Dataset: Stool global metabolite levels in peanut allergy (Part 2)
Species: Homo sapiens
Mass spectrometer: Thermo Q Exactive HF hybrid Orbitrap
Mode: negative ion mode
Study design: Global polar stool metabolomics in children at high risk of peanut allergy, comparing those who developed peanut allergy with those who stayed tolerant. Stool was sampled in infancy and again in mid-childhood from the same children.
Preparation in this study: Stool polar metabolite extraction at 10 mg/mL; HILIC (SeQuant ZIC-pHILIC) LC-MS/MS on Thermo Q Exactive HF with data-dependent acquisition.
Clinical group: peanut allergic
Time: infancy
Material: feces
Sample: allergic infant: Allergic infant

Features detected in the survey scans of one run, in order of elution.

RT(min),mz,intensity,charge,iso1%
17.49,131.109,8.3e4,-,-
17.49,89.038,5.6e4,-,-
17.49,80.011,5.6e4,-,-
17.53,171.075,2.3e5,1,5
17.53,131.055,8.7e4,-,-
17.53,285.154,7.6e4,1,14
17.53,277.039,6.5e4,1,4
17.53,271.022,6.2e4,-,-
17.55,205.050,1.2e5,1,3
17.55,165.040,6.4e4,-,-
17.55,128.035,6.1e4,-,-
17.55,237.047,5.9e4,-,-
17.57,91.039,6.9e4,-,-
17.59,215.065,1.7e5,1,6
17.61,246.120,5.6e4,-,-
17.63,183.125,7.3e4,-,-
17.63,89.008,5.7e4,-,-
17.65,102.055,5.9e4,-,-
17.74,91.039,9.1e4,-,-
17.87,89.038,5.7e4,-,-
18.06,214.119,1.0e5,1,10
18.15,241.131,3.9e5,1,6
18.30,317.147,1.3e5,-,-
18.41,327.142,1.6e5,-,-
18.58,222.915,1.8e5,-,-
18.60,156.942,3.5e5,-,-
18.60,188.939,2.2e5,-,-
18.60,262.907,5.8e4,-,-
18.62,328.879,6.2e4,-,-
18.67,166.957,1.9e5,-,-
18.69,228.932,1.2e5,-,-
18.69,288.887,5.9e4,-,-
18.75,184.967,9.3e4,-,-
18.77,122.967,1.6e5,-,-
18.86,162.960,1.2e5,-,-
18.96,95.979,8.0e4,-,-
19.05,145.066,7.0e4,-,-
19.11,193.035,6.1e4,-,-
19.13,157.123,2.0e5,-,-
19.13,145.065,1.5e5,-,-
19.13,171.139,7.7e4,-,-
19.13,165.040,6.9e4,-,-
19.18,145.129,3.1e5,1,7
19.18,88.039,2.7e5,-,-
19.18,89.039,6.8e4,-,-
19.22,230.075,1.5e5,-,-
19.22,92.021,6.5e4,-,-
19.22,128.035,6.3e4,-,-
19.22,413.133,5.8e4,-,-
19.24,219.066,2.7e5,-,-
19.24,146.095,1.4e5,1,5
19.26,313.186,2.6e5,-,-
19.26,319.063,8.4e4,-,-
19.26,347.161,8.4e4,1,9
19.26,397.168,6.3e4,1,21
19.28,291.204,9.8e4,1,15
19.28,353.178,6.7e4,1,12
19.32,145.066,3.5e5,1,7
19.32,153.112,2.4e5,-,-
19.32,128.035,6.7e4,-,-
19.32,117.018,6.5e4,-,-
19.32,96.959,5.8e4,-,-
19.32,93.000,5.7e4,-,-
19.35,251.062,1.3e5,-,-
19.35,166.054,9.2e4,-,-
19.35,129.055,5.8e4,-,-
19.37,95.979,8.8e4,-,-
19.37,89.039,6.4e4,-,-
19.39,254.981,9.2e4,-,-
19.39,151.039,6.9e4,-,-
19.41,419.150,6.4e4,-,-
19.41,114.055,5.6e4,-,-
19.43,89.008,6.6e4,-,-
19.45,232.976,5.9e4,-,-
19.47,291.055,7.5e4,-,-
19.49,122.967,6.9e4,-,-
19.51,285.038,6.9e4,-,-
19.53,281.248,5.7e4,-,-
19.55,101.060,6.8e4,-,-
19.58,93.000,6.3e4,-,-
19.62,94.992,7.3e4,-,-
19.68,93.000,5.8e4,-,-
19.75,88.039,2.4e5,-,-
19.81,89.039,5.8e4,-,-
19.88,122.967,1.5e5,-,-
19.96,117.019,5.6e4,-,-
20.13,95.979,8.6e4,-,-
20.31,174.107,9.5e4,1,9
20.31,131.082,8.3e4,-,-
20.31,89.008,6.1e4,-,-
20.33,195.086,1.4e5,1,6
20.35,122.967,1.2e5,-,-
20.45,94.992,1.1e5,-,-
20.56,101.023,1.2e5,-,-
20.58,117.018,7.6e4,-,-
20.62,115.076,7.6e4,-,-
20.66,122.967,1.3e5,-,-
20.68,212.115,1.1e5,1,8
20.71,94.992,9.8e4,-,-
20.79,101.060,6.5e4,-,-
20.83,122.967,1.6e5,-,-
20.88,91.039,8.5e4,-,-
20.88,89.038,5.8e4,-,-
20.90,242.126,6.4e4,1,11
20.94,161.045,6.7e4,-,-
20.94,89.039,6.1e4,-,-
21.01,93.000,6.2e4,-,-
21.05,94.992,1.2e5,-,-
21.05,89.008,5.9e4,-,-
21.20,122.967,1.6e5,-,-
21.20,89.038,6.1e4,-,-
21.25,89.008,5.9e4,-,-
21.33,89.008,5.7e4,-,-
21.49,89.038,6.1e4,-,-
21.51,74.990,5.9e4,-,-
21.62,122.967,1.7e5,-,-
21.68,89.009,5.8e4,-,-
21.79,89.008,5.9e4,-,-
21.90,89.008,6.0e4,-,-
21.94,91.039,7.8e4,-,-
21.96,89.038,6.2e4,-,-
21.98,122.967,1.6e5,-,-
22.09,91.039,8.1e4,-,-
22.20,89.039,6.0e4,-,-
22.24,94.992,1.8e5,-,-
22.24,171.138,6.1e4,1,10
22.27,115.076,1.0e5,-,-
22.31,89.038,6.4e4,-,-
22.57,288.887,1.5e5,-,-
22.57,121.029,1.4e5,-,-
22.61,89.009,5.7e4,-,-
22.68,91.039,7.9e4,-,-
22.68,89.038,6.4e4,-,-
22.70,129.055,6.0e4,-,-
22.72,134.960,2.1e5,-,-
22.81,89.008,6.2e4,-,-
22.81,101.060,6.0e4,-,-
22.96,117.018,5.6e4,-,-
22.98,93.000,6.8e4,-,-
22.98,89.008,6.2e4,-,-
23.00,235.904,1.0e5,-,-
23.03,122.967,1.6e5,-,-
23.03,89.038,5.7e4,-,-
23.05,89.008,5.9e4,-,-
23.07,255.901,1.1e5,-,-
23.09,92.021,6.6e4,1,9
23.09,89.039,6.6e4,-,-
23.13,101.060,5.7e4,-,-
23.24,89.038,6.6e4,-,-
23.55,87.008,7.7e4,-,-
23.59,91.039,6.9e4,-,-
23.64,89.038,6.5e4,-,-
23.66,121.029,1.6e5,-,-
23.66,328.879,1.1e5,-,-
23.79,93.000,6.8e4,-,-
23.79,89.039,6.7e4,-,-
23.81,91.039,7.7e4,-,-
23.90,89.038,6.6e4,-,-
23.92,122.967,1.6e5,-,-
24.07,90.027,1.2e5,1,10
24.14,89.039,6.7e4,-,-
24.18,121.029,1.3e5,-,-
24.33,121.029,1.3e5,1,6
24.55,122.967,1.5e5,-,-
24.59,101.023,8.7e4,-,-
24.59,92.021,6.9e4,1,8
24.66,121.029,1.2e5,-,-
24.77,101.060,5.7e4,-,-
24.86,122.967,1.8e5,-,-
24.86,89.038,6.7e4,-,-
24.92,341.868,5.7e4,-,-
25.05,308.883,6.5e4,-,-
25.12,394.851,1.2e5,-,-
25.16,91.039,8.6e4,-,-
25.36,89.038,7.4e4,-,-
25.51,90.027,1.4e5,-,-
25.55,89.009,6.0e4,-,-
25.59,91.039,7.6e4,-,-
25.64,89.008,7.6e4,-,-
25.72,89.008,7.1e4,-,-
25.72,101.023,7.0e4,-,-
25.72,500.815,6.1e4,-,-
25.74,364.873,8.3e4,-,-
25.74,89.039,7.4e4,-,-
25.77,417.855,6.3e4,-,-
25.79,89.038,6.5e4,-,-
25.81,291.895,1.5e5,-,-
25.81,311.891,8.9e4,-,-
25.81,171.139,6.0e4,1,16
25.83,91.039,8.0e4,-,-
25.87,101.003,6.3e4,-,-
25.90,101.023,7.0e4,-,-
25.92,89.038,7.5e4,-,-
25.92,450.841,5.9e4,-,-
25.94,344.877,1.2e5,-,-
25.94,89.008,7.5e4,-,-
25.98,91.039,7.8e4,-,-
26.03,90.027,1.2e5,-,-
26.07,121.029,1.4e5,1,7
26.09,115.076,9.1e4,-,-
